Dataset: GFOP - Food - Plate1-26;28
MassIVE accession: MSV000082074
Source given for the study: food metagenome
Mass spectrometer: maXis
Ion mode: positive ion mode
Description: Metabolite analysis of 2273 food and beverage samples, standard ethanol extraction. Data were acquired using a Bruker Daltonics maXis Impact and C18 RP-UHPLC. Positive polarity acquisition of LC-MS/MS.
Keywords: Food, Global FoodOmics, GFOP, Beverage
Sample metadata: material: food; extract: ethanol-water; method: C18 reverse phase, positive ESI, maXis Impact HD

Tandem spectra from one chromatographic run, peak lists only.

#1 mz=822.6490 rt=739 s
m=264.2667 i=10
m=484.3252 i=10
m=628.6117 i=11
m=822.6438 i=1000

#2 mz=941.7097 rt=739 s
m=335.2135 i=30
m=629.4783 i=26
m=685.4613 i=23
m=941.7051 i=1000

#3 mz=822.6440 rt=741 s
m=264.2690 i=24
m=484.3253 i=16
m=628.5983 i=14
m=822.6453 i=1000

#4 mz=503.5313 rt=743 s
m=500.4714 i=33
m=501.3715 i=25
m=501.5172 i=310
m=503.5304 i=1000

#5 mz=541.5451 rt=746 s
m=431.4319 i=11
m=538.5378 i=19
m=539.5287 i=64
m=541.5447 i=1000

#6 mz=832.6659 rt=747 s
m=832.4910 i=5
m=832.5364 i=8
m=832.6646 i=1000
m=832.8007 i=6

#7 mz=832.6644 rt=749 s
m=832.6648 i=1000

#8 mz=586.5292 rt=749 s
m=114.0658 i=1000
m=240.2678 i=89
m=336.2964 i=86
m=540.4890 i=476
m=541.4681 i=78
m=541.4973 i=151
m=542.5051 i=83
m=571.5605 i=103
m=583.5502 i=155
m=584.5342 i=460

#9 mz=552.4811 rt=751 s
m=240.2671 i=108
m=278.2492 i=41
m=295.2130 i=34
m=296.2571 i=52
m=336.3037 i=52
m=503.5315 i=43
m=549.5338 i=385
m=550.5438 i=242
m=550.6285 i=126
m=552.4808 i=1000

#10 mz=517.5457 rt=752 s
m=515.5300 i=150
m=517.5455 i=1000

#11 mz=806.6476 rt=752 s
m=184.0722 i=24
m=252.2661 i=9
m=264.2671 i=61
m=481.2297 i=16
m=630.6210 i=15
m=792.6772 i=10
m=803.6288 i=8
m=804.6225 i=10
m=806.6494 i=1000

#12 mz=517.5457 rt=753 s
m=515.5302 i=123
m=517.5454 i=1000

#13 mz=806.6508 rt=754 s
m=184.0717 i=48
m=264.2712 i=40
m=481.2314 i=28
m=806.6478 i=1000

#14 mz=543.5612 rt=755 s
m=240.2683 i=10
m=515.5208 i=10
m=540.5313 i=25
m=541.5457 i=909
m=543.5599 i=1000

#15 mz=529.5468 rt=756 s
m=336.3013 i=29
m=526.5321 i=77
m=527.5292 i=241
m=529.5457 i=1000

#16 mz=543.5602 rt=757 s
m=515.5257 i=8
m=540.4913 i=10
m=540.5340 i=20
m=541.5449 i=806
m=543.5610 i=1000

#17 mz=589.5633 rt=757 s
m=114.0652 i=90
m=586.5536 i=78
m=587.4933 i=30
m=587.5865 i=970
m=589.5668 i=1000

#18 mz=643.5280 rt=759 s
m=114.0645 i=48
m=360.2935 i=51
m=406.3060 i=264
m=640.5682 i=77
m=641.5947 i=227
m=643.5253 i=1000

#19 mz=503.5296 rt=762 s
m=500.4574 i=8
m=500.5087 i=16
m=501.3806 i=11
m=501.5132 i=109
m=503.5307 i=1000

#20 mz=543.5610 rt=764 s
m=515.5291 i=8
m=540.4757 i=6
m=540.5336 i=8
m=541.5455 i=526
m=543.5611 i=1000

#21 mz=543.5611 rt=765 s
m=515.5298 i=5
m=540.4819 i=10
m=540.5334 i=11
m=541.5458 i=491
m=543.5605 i=1000

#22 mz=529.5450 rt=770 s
m=498.4369 i=20
m=515.5330 i=18
m=526.5327 i=68
m=527.5300 i=209
m=529.5452 i=1000

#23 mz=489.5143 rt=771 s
m=486.5038 i=61
m=487.3624 i=58
m=487.5011 i=204
m=489.5141 i=1000

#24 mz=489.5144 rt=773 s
m=486.5025 i=52
m=487.4990 i=245
m=489.5152 i=1000

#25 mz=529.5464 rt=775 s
m=526.5308 i=79
m=527.5287 i=216
m=529.5461 i=1000

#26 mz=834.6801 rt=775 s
m=164.0060 i=19
m=697.5180 i=19
m=832.4785 i=51
m=832.6676 i=22
m=834.6819 i=1000

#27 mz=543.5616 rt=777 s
m=515.5300 i=7
m=540.5392 i=8
m=541.5456 i=294
m=543.5614 i=1000

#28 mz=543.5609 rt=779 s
m=540.5372 i=8
m=541.5457 i=294
m=543.5615 i=1000

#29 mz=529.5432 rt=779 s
m=498.4409 i=14
m=515.5248 i=21
m=526.5291 i=96
m=527.5317 i=197
m=529.5461 i=1000

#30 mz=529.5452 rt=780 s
m=526.5341 i=103
m=527.5313 i=190
m=529.5460 i=1000

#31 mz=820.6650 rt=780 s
m=676.5353 i=16
m=820.6645 i=1000

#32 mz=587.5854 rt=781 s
m=114.0660 i=103
m=240.2657 i=10
m=529.5358 i=13
m=571.5775 i=11
m=584.4766 i=11
m=584.5483 i=48
m=585.5693 i=119
m=587.5827 i=1000

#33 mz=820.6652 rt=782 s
m=676.5349 i=22
m=820.6637 i=1000

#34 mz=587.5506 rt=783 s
m=114.0649 i=51
m=539.5276 i=7
m=571.5653 i=6
m=584.5186 i=11
m=584.5472 i=13
m=585.5672 i=49
m=587.5507 i=1000

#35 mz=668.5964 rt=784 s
m=665.5974 i=159
m=666.6015 i=98
m=668.5964 i=1000

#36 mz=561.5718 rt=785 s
m=114.0658 i=9
m=240.2686 i=12
m=268.3024 i=5
m=281.2906 i=9
m=282.2785 i=57
m=299.3059 i=18
m=309.3281 i=9
m=310.3097 i=48
m=311.3106 i=6
m=327.3369 i=10
m=503.5316 i=6
m=515.5320 i=10
m=541.5376 i=6
m=542.5502 i=7
m=558.5246 i=38
m=559.5205 i=80
m=561.5711 i=1000

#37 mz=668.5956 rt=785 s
m=101.0711 i=11
m=665.5994 i=101
m=666.5965 i=63
m=668.5958 i=1000

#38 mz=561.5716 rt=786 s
m=114.0646 i=9
m=240.2684 i=12
m=268.2997 i=7
m=281.2878 i=8
m=282.2776 i=70
m=283.2782 i=5
m=299.3067 i=17
m=305.2930 i=6
m=309.3241 i=9
m=310.3097 i=72
m=327.3356 i=15
m=515.5261 i=8
m=541.5476 i=8
m=542.5639 i=5
m=543.5585 i=5
m=558.5244 i=49
m=559.5231 i=93
m=561.5716 i=1000

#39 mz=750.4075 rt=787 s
m=119.0826 i=17
m=121.1021 i=18
m=147.1174 i=18
m=184.0718 i=299
m=203.1794 i=35
m=361.2722 i=242
m=362.2776 i=58
m=388.2583 i=50
m=607.5127 i=29
m=611.5027 i=18
m=616.5583 i=26
m=693.3656 i=22
m=709.3807 i=1000
m=710.3838 i=481
m=711.3801 i=525
m=712.3828 i=149
m=713.3797 i=43
m=750.4097 i=21
